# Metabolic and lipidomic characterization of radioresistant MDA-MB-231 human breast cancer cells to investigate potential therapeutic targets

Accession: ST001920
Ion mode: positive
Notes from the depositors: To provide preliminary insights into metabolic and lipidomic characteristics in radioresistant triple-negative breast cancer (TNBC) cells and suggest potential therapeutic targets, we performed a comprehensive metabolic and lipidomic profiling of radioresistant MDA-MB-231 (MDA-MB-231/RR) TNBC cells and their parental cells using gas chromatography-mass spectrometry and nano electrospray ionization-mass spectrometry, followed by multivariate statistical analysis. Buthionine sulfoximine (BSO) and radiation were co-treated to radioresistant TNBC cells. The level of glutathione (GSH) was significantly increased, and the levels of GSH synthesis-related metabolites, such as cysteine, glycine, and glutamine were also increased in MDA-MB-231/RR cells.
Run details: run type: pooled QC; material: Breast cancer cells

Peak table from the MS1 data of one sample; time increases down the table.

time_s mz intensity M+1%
42 1041.6 2.1e4 63
42 1044.5 1.6e4 -
42 842.8 1.6e4 -
42 818.1 3.1e4 -
42 746.7 2.2e4 -
42 824.0 2.1e4 -
42 593.6 2.0e4 -
42 615.1 1.8e4 61
42 746.1 1.8e4 -
42 773.3 1.5e4 -
42 592.9 2.7e4 -
42 576.6 2.3e4 -
42 834.4 2.1e4 -
42 624.0 1.9e4 -
42 792.1 1.8e4 -
42 784.1 1.7e4 -
42 780.4 1.7e4 -
42 766.4 1.7e4 -
42 735.5 1.7e4 -
42 584.7 1.6e4 -
42 1072.6 1.5e4 -
42 826.4 1.5e4 -
42 784.6 3.4e4 -
42 816.7 2.8e4 -
42 782.3 2.1e4 -
42 776.6 1.6e4 -
42 1055.2 1.5e4 -
42 1087.0 1.5e4 -
42 532.2 2.8e4 -
42 895.4 2.7e4 71
42 624.3 1.6e4 -
42 830.6 1.6e4 -
42 596.3 1.5e4 -
42 625.9 1.5e4 -
42 537.1 1.5e4 -
42 789.6 3.0e4 -
42 772.7 2.9e4 -
42 784.4 2.7e4 -
42 820.9 2.3e4 -
42 611.9 2.3e4 -
42 808.7 2.2e4 -
42 1036.3 2.1e4 -
42 593.4 1.9e4 -
42 611.8 1.9e4 -
42 480.6 1.7e4 -
42 1041.5 1.7e4 93
42 626.5 1.6e4 -
42 1055.7 1.5e4 67
42 522.1 1.5e4 -
42 1168.8 1.5e4 -
42 817.6 3.0e4 -
42 563.6 2.4e4 -
42 721.0 2.2e4 -
42 1035.3 2.0e4 -
42 1169.2 2.0e4 63
42 721.6 1.8e4 -
42 640.4 1.7e4 -
42 831.4 1.7e4 -
42 797.2 1.7e4 -
42 943.8 1.7e4 -
42 1071.6 1.7e4 -
42 1170.3 1.6e4 -
42 613.2 1.5e4 -
42 562.8 3.0e4 -
42 808.5 2.4e4 -
42 831.0 2.1e4 -
42 535.0 1.6e4 -
42 734.4 3.1e4 54
42 595.0 3.1e4 -
42 578.4 2.7e4 -
42 744.4 1.9e4 -
42 825.0 1.7e4 -
43 758.5 3.4e4 76
43 774.5 2.3e4 -
43 585.1 2.1e4 -
43 775.1 1.9e4 -
43 1041.7 1.8e4 -
43 833.7 2.0e4 -
43 1042.1 1.8e4 -
43 763.0 1.7e4 -
43 590.8 1.7e4 -
43 707.3 1.7e4 -
43 983.1 1.6e4 -
43 623.3 1.6e4 -
43 792.9 1.6e4 -
43 835.8 1.5e4 -
43 1036.8 2.6e4 63
43 703.4 2.4e4 -
43 768.2 2.0e4 -
43 1034.1 1.8e4 -
43 676.9 1.8e4 -
43 1034.4 1.7e4 -
43 830.3 1.6e4 -
43 1032.2 1.5e4 99
43 640.0 1.5e4 -
43 816.8 2.9e4 -
43 578.8 2.5e4 -
43 1036.7 2.1e4 77
43 796.5 2.0e4 -
43 806.4 1.8e4 -
43 959.8 1.8e4 -
43 774.3 1.8e4 -
43 814.3 1.6e4 -
43 778.2 1.6e4 -
43 782.5 3.0e4 -
43 1008.6 2.6e4 -
43 791.0 2.3e4 -
43 790.1 2.3e4 -
43 815.5 2.2e4 -
43 985.4 2.2e4 87
43 842.8 1.9e4 -
43 896.6 1.9e4 -
43 798.1 1.9e4 -
43 625.3 1.8e4 -
43 1085.3 1.7e4 82
43 1044.9 1.7e4 -
43 641.0 1.6e4 -
43 593.3 1.6e4 -
43 829.9 1.6e4 -
43 671.3 1.6e4 -
43 1019.5 1.5e4 84
43 1039.4 1.8e4 -
43 615.3 1.8e4 -
43 812.3 1.7e4 -
43 758.6 3.3e4 -
43 799.9 2.7e4 -
43 508.7 2.5e4 45
43 810.5 2.4e4 -
43 1015.0 1.7e4 87
43 613.9 1.6e4 -
43 1057.8 1.5e4 -
43 594.7 3.2e4 -
43 821.2 2.7e4 -
43 986.5 2.0e4 -
43 577.0 1.9e4 -
43 577.8 1.8e4 -
43 537.1 1.8e4 -
43 752.4 1.7e4 -
43 823.4 1.7e4 -
43 896.9 1.6e4 -
43 824.0 1.6e4 -
44 1009.5 3.3e4 -
44 720.4 3.3e4 -
44 576.9 2.3e4 -
44 718.6 2.2e4 73
44 814.8 2.1e4 -
44 598.6 2.0e4 -
44 612.2 2.0e4 -
44 840.6 1.8e4 -
44 685.0 1.8e4 -
44 773.1 1.7e4 -
44 748.3 1.6e4 -
44 622.9 1.6e4 -
44 754.4 1.5e4 -
44 793.1 1.5e4 -
44 817.3 2.6e4 -
44 834.1 2.0e4 -
44 1064.8 1.6e4 -
44 798.7 2.5e4 -
44 1035.7 2.3e4 -
44 1014.6 2.2e4 -
44 985.7 1.9e4 -
44 795.7 1.9e4 -
44 1054.4 1.6e4 84
44 1054.8 1.6e4 86
44 1033.3 1.5e4 -
44 821.9 1.5e4 -
44 759.0 2.9e4 -
44 612.0 2.3e4 -
44 577.8 2.1e4 -
44 562.8 1.9e4 -
44 609.0 2.9e4 -
44 1014.0 2.4e4 -
44 593.0 2.2e4 -
44 721.6 2.0e4 -
44 686.1 1.8e4 -
44 614.8 1.7e4 -
44 704.6 2.3e4 -
44 768.4 2.8e4 -
44 808.4 2.2e4 69
44 805.3 2.1e4 74
44 1036.9 2.1e4 -
44 1037.6 1.9e4 -
44 783.9 1.8e4 -
44 600.8 1.8e4 -
44 1167.8 1.7e4 91
44 563.7 1.7e4 -
44 825.2 1.6e4 -
44 1072.8 1.5e4 -
44 1013.9 3.0e4 -
44 810.7 2.1e4 -
44 1039.9 1.9e4 72
44 775.4 1.7e4 -
44 1076.4 1.6e4 -
45 626.9 1.8e4 -
45 797.0 2.3e4 -
45 611.3 2.3e4 -
45 791.3 1.7e4 -
45 590.8 1.6e4 -
45 596.0 1.5e4 -
